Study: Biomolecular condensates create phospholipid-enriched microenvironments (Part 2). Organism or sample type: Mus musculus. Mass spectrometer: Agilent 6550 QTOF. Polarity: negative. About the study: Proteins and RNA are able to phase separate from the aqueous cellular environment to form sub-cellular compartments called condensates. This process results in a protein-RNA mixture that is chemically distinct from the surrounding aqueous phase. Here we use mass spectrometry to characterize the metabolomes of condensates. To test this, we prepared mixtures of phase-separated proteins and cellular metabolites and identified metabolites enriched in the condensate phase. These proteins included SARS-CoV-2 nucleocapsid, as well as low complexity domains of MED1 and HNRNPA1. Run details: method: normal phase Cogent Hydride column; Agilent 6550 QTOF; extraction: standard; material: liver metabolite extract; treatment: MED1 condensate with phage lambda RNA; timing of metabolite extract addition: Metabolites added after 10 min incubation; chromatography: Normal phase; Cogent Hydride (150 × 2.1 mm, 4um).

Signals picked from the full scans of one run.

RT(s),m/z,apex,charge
687,259.023,7.7e4,-
688,115.921,8.7e4,-
689,315.042,2.0e5,-
691,290.100,3.5e5,-
691,305.099,3.1e5,1
692,611.145,4.3e5,1
692,305.070,3.8e5,2
692,172.958,1.3e5,-
692,306.074,7.6e4,-
692,61.988,6.3e4,-
695,214.049,2.8e5,-
695,232.925,8.0e4,-
697,248.974,3.6e5,-
699,234.921,8.9e4,-
699,426.022,8.7e4,-
700,96.976,9.2e4,-
701,98.972,3.9e5,-
701,313.065,1.3e5,-
701,236.917,6.9e4,-
701,156.998,6.4e4,-
702,100.968,1.7e5,-
702,605.156,1.3e5,1
702,175.073,4.7e4,-
703,180.941,5.8e5,-
703,178.945,2.1e5,-
703,176.950,1.7e5,-
703,174.954,1.3e5,-
703,238.912,9.9e4,-
703,181.941,6.0e4,-
703,190.966,5.5e4,-
703,188.972,5.3e4,-
703,191.020,5.3e4,-
703,182.938,5.2e4,-
707,264.906,1.0e5,-
708,262.910,1.3e5,-
708,324.873,5.3e4,-
709,382.843,7.4e4,1
709,318.859,4.9e4,-
710,242.904,9.6e4,-
711,123.969,1.1e5,-
711,322.877,1.0e5,-
711,124.967,7.3e4,-
711,300.875,4.8e4,-
712,320.881,2.0e5,-
712,318.885,9.4e4,1
713,240.908,1.7e5,-
714,122.970,2.3e6,-
718,286.911,4.8e4,-
722,284.915,1.0e5,-
749,204.943,7.5e4,-
751,115.921,5.4e4,-
753,175.073,2.2e5,-
753,157.062,8.1e4,-
756,203.946,5.1e4,-
759,201.950,7.1e4,-
762,202.946,3.5e5,-
768,621.128,5.9e4,-
771,391.009,1.3e5,1
776,289.282,5.4e4,-
777,216.962,9.3e4,-
788,369.061,1.7e5,1
807,351.051,2.2e5,-
814,333.040,6.8e4,-
838,473.035,8.6e4,-
856,289.282,6.3e4,-
882,262.069,7.9e4,-
884,289.280,6.1e4,-
896,289.279,6.4e4,-
909,491.045,5.0e4,-
918,316.117,5.5e4,-
922,292.088,4.3e6,-
923,389.052,5.5e4,-
946,294.092,7.2e4,-
966,291.153,1.6e6,-
967,247.094,1.4e5,-
968,293.089,7.2e5,-
982,289.290,6.4e4,-
984,273.073,1.1e5,-
1015,316.045,5.0e4,-
1023,289.285,6.4e4,-
1027,315.042,4.3e5,-
1042,289.289,5.8e4,-
1059,636.086,1.4e5,-
1060,343.003,6.5e4,-
1065,343.996,9.3e6,1
1065,342.000,5.1e5,-
1105,289.285,5.7e4,-
1119,335.048,8.5e4,-
1133,289.279,5.2e4,-
1142,141.017,6.5e5,-
1142,94.981,1.5e5,-
1144,123.044,5.3e4,-
1146,313.066,1.9e5,1
1156,145.039,2.6e5,-
1160,108.997,1.3e5,-
1370,274.935,4.7e4,-
1372,336.900,5.4e5,-
1372,155.002,3.2e5,-
1372,272.938,2.5e5,-
1372,260.919,7.1e4,-
1372,408.937,6.6e4,-
1373,380.907,6.2e5,-
1373,350.915,6.1e5,-
1373,258.922,3.4e5,-
1373,364.930,1.4e5,-
1373,382.904,1.2e5,-
1373,439.877,1.1e5,-
1373,310.903,1.1e5,-
1373,692.829,6.9e4,-
1373,362.896,6.2e4,-
1374,691.831,6.4e4,-
1374,543.851,5.2e4,-
1375,292.892,1.6e5,-
1375,349.918,1.6e5,-
1375,234.923,6.2e4,-
1375,290.948,5.5e4,-
1376,232.925,4.4e5,-
1376,484.881,4.0e5,-
1376,379.910,2.9e5,-
1376,394.922,2.9e5,1
1376,483.883,2.5e5,-
1376,440.874,2.2e5,1
1376,246.941,2.2e5,-
1376,351.915,1.5e5,-
1376,352.913,1.0e5,-
1376,154.949,8.7e4,-
1376,544.848,8.0e4,-
1376,562.858,6.3e4,-
1377,186.974,2.5e5,-
1377,602.869,4.7e4,1
1378,486.878,9.5e4,-
1378,454.889,7.0e4,1
1378,590.853,4.8e4,-
1379,381.906,1.8e5,-
1379,588.854,1.6e5,-
1379,485.880,1.5e5,-
1379,587.857,1.3e5,-
1379,337.899,1.2e5,-
1379,338.897,8.8e4,1
1379,497.899,7.2e4,-
1379,271.941,5.9e4,-
1379,396.920,5.3e4,-
1379,273.937,5.3e4,-
1379,586.860,5.0e4,-
1380,335.903,1.3e5,-
1380,393.925,1.3e5,-
1380,498.896,1.0e5,1
1380,169.018,7.7e4,-
1380,482.887,6.4e4,-
1381,276.932,8.3e4,-
1382,257.925,8.7e4,-
1382,589.854,7.4e4,-
1382,259.921,7.1e4,-
1383,172.958,3.9e5,-
1383,286.954,6.5e4,-
1384,292.946,8.2e4,1
1384,233.925,7.4e4,-
1387,200.990,5.6e4,-
1413,302.929,1.2e5,-
1416,340.001,5.0e4,-
1439,316.945,9.5e4,-
1439,307.105,6.8e4,-
1439,212.971,5.2e4,-
1439,424.913,4.8e4,-
1440,301.932,6.0e4,-
1442,305.100,3.1e6,1
1444,290.100,6.4e5,-
1504,292.088,1.8e6,1
1514,138.988,7.5e4,-
1537,153.004,7.9e4,-
1548,61.988,5.4e4,-
1565,179.000,4.7e4,-
1568,313.065,6.4e4,-
1575,262.039,3.5e5,-
1575,263.035,2.4e5,1
1575,141.017,2.4e5,1
1575,261.042,2.3e5,-
1575,306.046,8.9e4,-
1575,305.049,7.3e4,-
1575,260.046,7.1e4,-
1575,307.042,5.2e4,-
1576,218.032,4.4e5,-
1576,219.028,3.7e5,1
1576,217.035,2.2e5,-
1576,42.999,1.1e5,-
1576,149.025,5.9e4,-
1576,216.039,5.6e4,-
1581,243.076,1.6e5,-
1581,145.099,1.4e5,-
1582,156.992,3.6e6,1
1582,352.945,2.0e5,-
1582,450.922,1.4e5,-
1582,254.968,1.3e5,-
1582,548.899,7.6e4,-
1582,646.876,6.3e4,-
1582,354.944,5.0e4,-
1588,366.996,6.7e4,-
1590,329.040,2.0e5,-
1602,659.085,4.8e4,-
